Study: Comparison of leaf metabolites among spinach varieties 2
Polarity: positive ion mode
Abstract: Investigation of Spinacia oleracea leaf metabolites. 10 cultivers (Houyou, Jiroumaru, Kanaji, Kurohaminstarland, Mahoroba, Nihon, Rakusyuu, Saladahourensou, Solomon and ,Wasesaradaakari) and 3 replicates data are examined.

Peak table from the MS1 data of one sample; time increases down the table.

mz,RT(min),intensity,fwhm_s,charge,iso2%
614.247,27.64,2.1e4,16,-,-
539.604,27.64,2.0e4,26,-,-
1277.574,27.64,1.9e4,8,-,-
539.583,27.64,1.3e4,19,-,-
215.840,27.64,1.2e4,28,-,-
552.829,27.67,3.1e4,11,-,-
460.690,27.67,1.9e4,15,-,-
269.802,27.67,1.9e4,98,-,-
502.572,27.67,1.9e4,7,-,-
394.885,27.67,1.7e4,11,-,-
179.868,27.67,1.5e4,40,-,-
552.837,27.67,1.4e4,15,-,-
378.030,27.67,1.2e4,25,-,-
154.174,27.67,1.1e4,26,-,-
1381.994,27.71,2.7e4,19,-,-
368.542,27.71,1.5e4,41,-,-
215.845,27.71,1.4e4,41,-,-
425.258,27.71,1.4e4,11,-,-
394.870,27.74,3.0e4,50,-,-
600.295,27.74,1.9e4,13,-,-
691.018,27.77,3.6e4,15,-,-
789.729,27.77,2.7e4,17,-,-
1105.605,27.77,2.2e4,13,-,-
425.250,27.77,1.8e4,13,-,-
215.841,27.77,1.3e4,41,-,-
552.820,27.80,2.6e4,17,-,-
502.563,27.80,2.6e4,35,-,-
921.343,27.80,2.2e4,27,-,-
359.729,27.80,1.9e4,40,-,-
861.507,27.80,1.8e4,13,-,-
1120.551,27.80,1.7e4,11,-,-
679.369,27.83,2.2e4,9,-,-
839.368,27.83,1.6e4,31,-,-
614.229,27.86,3.7e4,26,-,-
1105.583,27.86,2.4e4,27,-,-
1381.970,27.86,2.3e4,19,-,-
460.677,27.86,2.0e4,28,-,-
1145.534,27.86,1.2e4,11,-,-
551.854,27.86,1.1e4,28,-,-
541.616,27.92,2.0e4,23,-,-
198.186,27.92,1.1e4,33,-,-
327.675,27.92,1.0e4,46,-,-
1324.614,27.95,3.1e4,10,1,-
460.679,27.95,2.4e4,17,-,-
368.546,27.95,2.0e4,23,-,-
551.352,27.95,2.0e4,49,-,-
223.537,27.95,1.0e4,32,-,-
614.238,27.99,3.7e4,31,-,-
539.578,27.99,1.2e4,17,-,-
690.990,28.02,3.1e4,9,-,-
552.799,28.02,2.5e4,18,-,-
1124.678,28.02,2.1e4,27,-,-
502.542,28.02,1.6e4,15,-,-
460.668,28.02,1.2e4,20,-,-
376.033,28.02,1.1e4,17,-,-
154.173,28.02,1.1e4,15,-,-
539.614,28.02,1.1e4,20,-,-
382.030,28.02,1.1e4,48,-,-
539.602,28.05,2.2e4,17,-,-
368.534,28.05,1.3e4,13,-,-
345.505,28.05,1.2e4,25,-,-
789.717,28.08,3.2e4,23,-,-
236.185,28.08,2.7e4,36,-,-
502.548,28.08,1.9e4,12,-,-
394.862,28.08,1.9e4,33,-,-
552.807,28.10,3.5e4,15,-,-
921.328,28.10,2.1e4,13,-,-
425.236,28.10,1.6e4,25,-,-
179.869,28.10,1.5e4,40,-,-
1039.197,28.13,3.3e4,6,1,-
394.875,28.13,3.1e4,15,-,-
789.737,28.18,3.2e4,18,-,-
460.687,28.18,2.5e4,18,-,-
1077.462,28.18,2.5e4,15,2,-
1143.380,28.21,3.7e4,11,1,-
178.373,28.21,3.6e4,6,-,-
394.879,28.21,3.3e4,20,-,-
1069.156,28.21,3.1e4,8,-,-
1381.994,28.21,2.9e4,13,-,-
502.569,28.21,2.9e4,20,-,-
425.252,28.21,2.7e4,8,-,-
1103.699,28.21,2.6e4,209,-,-
267.558,28.21,2.2e4,11,-,-
368.553,28.21,2.0e4,13,-,-
534.603,28.21,1.7e4,8,-,-
345.518,28.21,1.4e4,11,-,-
327.670,28.21,1.1e4,46,-,-
378.030,28.21,1.1e4,13,-,-
502.578,28.24,2.6e4,8,-,-
460.698,28.24,2.6e4,12,-,-
1097.704,28.24,1.4e4,10,-,-
535.080,28.24,1.1e4,8,-,-
269.791,28.26,1.1e4,11,-,-
552.813,28.29,3.4e4,31,-,-
425.245,28.29,2.6e4,20,-,-
368.549,28.29,2.3e4,25,-,-
345.512,28.29,1.5e4,18,-,-
614.220,28.32,1.4e4,12,-,-
269.797,28.32,1.1e4,29,-,-
541.615,28.35,1.6e4,14,-,-
215.841,28.38,1.6e4,114,-,-
691.049,28.41,1.9e4,21,-,-
539.580,28.41,1.3e4,21,-,-
552.829,28.46,3.3e4,19,-,-
249.207,28.46,1.1e4,15,-,-
394.882,28.49,3.2e4,14,-,-
1382.023,28.49,2.9e4,16,-,-
921.369,28.49,2.7e4,19,-,-
502.574,28.49,2.6e4,16,-,-
539.592,28.49,1.8e4,15,-,-
394.892,28.49,1.6e4,12,-,-
327.680,28.49,1.3e4,35,-,-
789.751,28.52,3.3e4,12,-,-
425.257,28.52,2.5e4,17,-,-
368.555,28.52,2.0e4,21,-,-
345.523,28.52,1.3e4,14,-,-
1125.681,28.52,1.0e4,14,-,-
614.267,28.55,2.4e4,14,-,-
236.184,28.55,2.3e4,9,-,-
551.353,28.55,2.0e4,9,-,-
460.691,28.55,2.0e4,21,-,-
179.867,28.55,1.3e4,72,-,-
394.887,28.58,3.4e4,14,-,-
521.093,28.58,2.0e4,28,-,-
469.354,28.58,1.2e4,22,-,-
502.578,28.61,2.4e4,24,-,-
921.333,28.67,2.5e4,26,-,-
460.678,28.70,2.1e4,7,-,-
789.735,28.73,3.4e4,17,-,-
921.348,28.73,2.7e4,28,-,-
425.248,28.73,2.5e4,8,-,-
460.684,28.73,2.4e4,19,-,-
368.549,28.73,2.1e4,30,-,-
327.684,28.73,1.2e4,22,-,-
1426.642,28.76,2.8e4,9,-,-
1105.608,28.76,2.7e4,17,-,-
394.876,28.76,2.4e4,17,-,-
425.253,28.76,2.4e4,10,-,-
179.869,28.76,1.5e4,33,-,-
345.515,28.76,1.1e4,15,-,-
552.836,28.79,3.2e4,12,-,-
359.736,28.79,2.0e4,167,-,-
425.256,28.79,2.0e4,17,-,-
808.792,28.79,1.9e4,30,-,-
359.732,28.79,1.8e4,130,-,-
789.755,28.83,3.1e4,14,-,-
1145.534,28.83,1.8e4,13,-,-
215.843,28.83,1.6e4,47,-,-
359.728,28.83,1.6e4,75,-,-
215.842,28.83,1.5e4,133,-,-
368.559,28.83,1.3e4,10,-,-
969.947,28.86,3.2e4,8,-,-
269.802,28.86,2.1e4,110,-,-
539.603,28.86,1.9e4,59,-,-
368.562,28.86,1.6e4,11,-,-
968.943,28.86,1.5e4,13,-,-
378.031,28.86,1.5e4,40,-,-
249.206,28.86,1.2e4,15,-,-
394.867,28.89,2.4e4,19,-,-
692.821,28.89,2.1e4,21,-,-
690.982,28.89,1.1e4,11,-,-
269.803,28.92,2.0e4,89,-,-
816.121,28.92,1.7e4,15,-,-
179.869,28.92,1.3e4,84,-,-
552.812,28.95,3.6e4,28,-,-
969.146,28.95,2.8e4,13,-,-
812.417,28.95,2.8e4,15,-,-
1381.974,28.95,2.6e4,11,-,-
425.244,28.95,2.4e4,34,-,-
269.803,28.95,1.8e4,105,-,-
1013.567,28.95,1.8e4,13,-,-
844.975,28.99,3.7e4,13,-,-
502.558,28.99,2.5e4,21,-,-
394.872,28.99,2.5e4,36,-,-
460.679,28.99,2.4e4,15,-,-
368.544,28.99,1.9e4,17,-,-
541.616,28.99,1.6e4,13,-,-
345.511,28.99,1.2e4,26,-,-
327.669,28.99,1.1e4,28,-,-
843.974,29.01,2.1e4,15,-,-
154.173,29.01,1.4e4,108,-,-
552.795,29.05,3.1e4,25,-,-
1012.965,29.05,2.6e4,11,-,-
215.844,29.08,1.6e4,140,-,-
1013.365,29.08,1.6e4,25,-,-
266.233,29.08,1.3e4,19,-,-
179.869,29.11,1.5e4,99,-,-
551.353,29.14,1.6e4,17,-,-
394.881,29.17,1.9e4,38,-,-
327.673,29.17,1.3e4,38,-,-
359.743,29.17,1.1e4,17,-,-
394.891,29.24,2.9e4,17,-,-
236.185,29.24,2.3e4,87,-,-
425.271,29.27,1.8e4,15,-,-
789.784,29.30,1.8e4,17,-,-
359.741,29.30,1.6e4,53,-,-
921.399,29.33,2.2e4,11,-,-
376.034,29.33,1.2e4,25,-,-
614.285,29.36,3.0e4,13,-,-
552.857,29.36,2.4e4,12,-,-
394.897,29.36,2.0e4,15,-,-
460.713,29.36,1.7e4,13,-,-
425.274,29.36,1.5e4,13,-,-
394.903,29.36,1.4e4,17,-,-
425.280,29.36,1.3e4,29,-,-
614.255,29.40,3.5e4,25,-,-
460.692,29.40,1.8e4,13,-,-
818.911,29.40,1.1e4,17,-,-
502.575,29.46,2.0e4,10,-,-
345.523,29.46,1.1e4,21,-,-
198.186,29.46,1.0e4,75,-,-
611.287,29.49,1.9e4,53,-,-
669.145,29.56,2.7e4,8,-,-
368.565,29.56,1.6e4,13,-,-
612.209,29.56,1.0e4,27,-,-
614.276,29.59,3.4e4,23,-,-
368.557,29.65,2.4e4,19,-,-
502.570,29.65,2.4e4,25,-,-
539.601,29.68,1.9e4,32,-,-
789.744,29.72,3.5e4,41,-,-
552.823,29.72,2.9e4,39,-,-
921.352,29.72,2.5e4,10,-,-
460.687,29.72,2.3e4,19,-,-
394.874,29.72,1.9e4,8,-,-
327.677,29.72,1.1e4,30,-,-
1382.025,29.75,2.8e4,70,-,-
368.561,29.75,1.5e4,55,-,-
376.034,29.75,1.1e4,34,-,-
249.207,29.78,1.2e4,32,-,-
394.882,29.81,3.1e4,17,-,-
1105.631,29.81,2.4e4,26,-,-
921.370,29.81,2.4e4,57,-,-
502.576,29.81,2.2e4,28,-,-
425.258,29.84,2.7e4,17,-,-
611.288,29.84,2.0e4,43,-,-
405.207,29.84,1.7e4,109,-,-
179.869,29.84,1.3e4,85,-,-
345.523,29.84,1.2e4,94,-,-
1045.159,29.87,1.7e4,11,-,-
368.570,29.90,1.8e4,35,-,-
378.030,29.90,1.4e4,10,-,-
551.854,29.92,1.6e4,34,-,-
552.850,29.95,3.4e4,35,-,-
921.402,29.95,2.5e4,18,-,-
502.593,29.95,2.3e4,15,-,-
425.273,29.95,2.3e4,14,-,-
460.709,29.95,2.2e4,7,-,-
1156.174,29.95,1.5e4,15,-,-
539.612,29.95,1.5e4,18,-,-
266.233,29.95,1.0e4,49,-,-
541.615,29.99,1.9e4,82,-,-
691.024,30.05,3.7e4,21,-,-
809.394,30.05,2.0e4,28,-,-
378.030,30.05,1.1e4,20,-,-
1045.358,30.09,1.5e4,6,-,-
691.007,30.12,2.2e4,14,-,-
198.186,30.12,1.1e4,37,-,-
552.827,30.15,2.9e4,25,-,-
425.256,30.15,1.7e4,25,-,-
539.587,30.15,1.6e4,23,-,-
368.552,30.15,1.5e4,47,-,-
236.185,30.18,2.5e4,21,-,-
359.744,30.18,1.1e4,18,-,-
345.516,30.18,1.1e4,23,-,-
425.265,30.22,1.5e4,12,-,-
142.098,30.22,1.3e4,21,-,-
614.276,30.25,3.6e4,10,-,-
691.059,30.25,3.3e4,12,-,-
539.605,30.25,1.6e4,17,-,-
327.671,30.25,1.1e4,16,-,-
541.616,30.28,1.7e4,40,3,-
359.732,30.28,1.6e4,31,-,-
382.030,30.28,1.4e4,42,-,-
376.033,30.28,1.1e4,17,-,-
502.590,30.31,2.3e4,10,-,-
1105.632,30.34,2.6e4,33,-,-
1125.680,30.34,1.3e4,101,-,-
425.249,30.38,1.8e4,8,-,-
552.835,30.44,3.3e4,40,-,-
394.887,30.44,2.6e4,50,-,-
502.581,30.44,2.4e4,16,-,-
460.700,30.44,2.2e4,16,-,-
381.036,30.44,1.5e4,25,-,-
345.527,30.44,1.4e4,42,-,-
198.186,30.44,1.0e4,27,-,-
1132.734,30.44,1.0e4,23,-,-
325.200,30.44,1.0e4,27,-,-
552.849,30.47,3.2e4,23,-,-
789.760,30.47,3.1e4,20,-,-
425.269,30.47,2.5e4,19,-,-
502.590,30.47,2.3e4,14,-,-
460.705,30.47,2.2e4,6,-,-
368.567,30.47,1.9e4,14,-,-
376.033,30.47,1.2e4,18,-,-
699.155,30.51,2.3e4,8,-,-
345.532,30.51,1.2e4,12,-,-
683.161,30.54,2.3e4,8,-,-
359.743,30.57,1.1e4,36,-,-
691.028,30.60,3.7e4,14,-,-
552.838,30.60,3.2e4,10,-,-
179.870,30.60,1.2e4,10,-,-
614.247,30.64,3.2e4,10,-,-
921.361,30.64,2.2e4,14,-,-
381.036,30.64,1.4e4,23,-,-
382.030,30.64,1.2e4,15,-,-
425.239,30.67,2.0e4,17,-,-
394.869,30.70,3.5e4,17,-,-
552.812,30.70,3.5e4,14,-,-
502.558,30.70,2.6e4,21,-,-
460.682,30.70,2.2e4,27,-,-
215.842,30.70,1.6e4,43,-,-
1097.711,30.70,1.3e4,12,-,-
812.917,30.70,1.0e4,11,-,-
269.806,30.73,1.7e4,36,-,-
394.864,30.73,1.4e4,9,-,-
179.868,30.73,1.4e4,100,-,-
368.543,30.73,1.2e4,17,-,-
154.173,30.73,1.2e4,200,-,-
614.218,30.76,3.4e4,7,-,-
552.798,30.76,3.0e4,7,-,-
394.858,30.76,2.6e4,6,-,-
502.544,30.76,2.3e4,13,-,-
502.533,30.76,1.7e4,13,-,-
460.666,30.76,1.6e4,8,-,-
539.609,30.76,1.5e4,40,-,-
327.692,30.76,1.3e4,28,-,-
818.411,30.80,1.1e4,23,-,-
551.352,30.82,1.8e4,30,-,-
729.276,30.82,1.8e4,9,-,-
394.876,30.85,3.6e4,11,-,-
425.247,30.85,3.0e4,26,-,-
1105.607,30.85,2.8e4,28,-,-
460.685,30.85,2.8e4,15,-,-
921.348,30.85,2.7e4,13,-,-
502.564,30.85,2.7e4,20,-,-
215.843,30.85,1.6e4,28,-,-
345.514,30.85,1.4e4,9,-,-
134.902,30.85,1.3e4,26,-,-
541.610,30.85,1.2e4,9,-,-
325.191,30.88,1.1e4,15,-,-
425.242,30.91,1.5e4,18,-,-
614.244,30.94,3.2e4,11,-,-
327.677,30.94,1.1e4,47,-,-
828.422,30.97,2.8e4,8,-,-
345.516,30.97,1.1e4,8,-,-
327.681,30.97,1.0e4,32,-,-
789.749,31.01,3.0e4,19,-,-
376.034,31.01,1.1e4,47,-,-
614.255,31.04,3.4e4,26,-,-
552.831,31.04,2.8e4,30,-,-
460.695,31.04,1.9e4,23,-,-
539.587,31.04,1.4e4,34,-,-
812.916,31.04,1.1e4,15,-,-
236.184,31.07,3.0e4,57,-,-
394.882,31.07,2.8e4,26,-,-
425.257,31.07,2.2e4,17,-,-
541.276,31.07,1.4e4,17,-,-
661.286,31.07,1.3e4,10,-,-
502.574,31.10,1.9e4,32,-,-
382.030,31.10,1.0e4,26,-,-
345.525,31.10,1.0e4,19,-,-
154.174,31.10,1.0e4,55,-,-
993.553,31.13,3.3e4,21,-,-
539.597,31.13,1.9e4,164,-,-
359.738,31.13,1.8e4,103,-,-
269.805,31.13,1.6e4,11,-,-
327.682,31.13,1.3e4,46,-,-
394.888,31.16,2.3e4,9,-,-
921.368,31.16,2.3e4,19,-,-
1105.632,31.16,2.3e4,19,-,-
425.263,31.16,1.9e4,9,-,-
215.841,31.16,1.6e4,33,-,-
812.419,31.20,2.2e4,48,-,-
1240.937,31.20,1.2e4,15,-,-
1104.702,31.20,1.2e4,23,-,-
179.870,31.20,1.2e4,38,-,-
327.672,31.20,1.0e4,42,-,-
425.252,31.26,2.4e4,17,-,-
269.802,31.29,2.1e4,128,-,-
992.553,31.29,1.4e4,21,-,-
394.869,31.32,2.5e4,16,-,-
236.184,31.32,2.4e4,31,-,-
394.865,31.32,2.3e4,16,-,-
368.542,31.32,1.8e4,14,-,-
811.387,31.32,1.2e4,24,-,-
789.720,31.35,3.4e4,11,-,-
552.813,31.35,3.1e4,14,-,-
502.559,31.35,2.4e4,24,-,-
1381.964,31.35,2.3e4,11,-,-
551.352,31.35,1.7e4,56,-,-
469.354,31.35,1.1e4,60,-,-
425.242,31.38,2.5e4,10,-,-
541.616,31.38,2.0e4,14,-,-
460.674,31.38,2.0e4,9,-,-
381.036,31.38,1.5e4,111,-,-
747.288,31.38,1.4e4,11,-,-
614.223,31.41,3.4e4,12,-,-
552.803,31.41,2.7e4,18,-,-
425.238,31.41,2.0e4,18,-,-
502.551,31.41,1.9e4,14,-,-
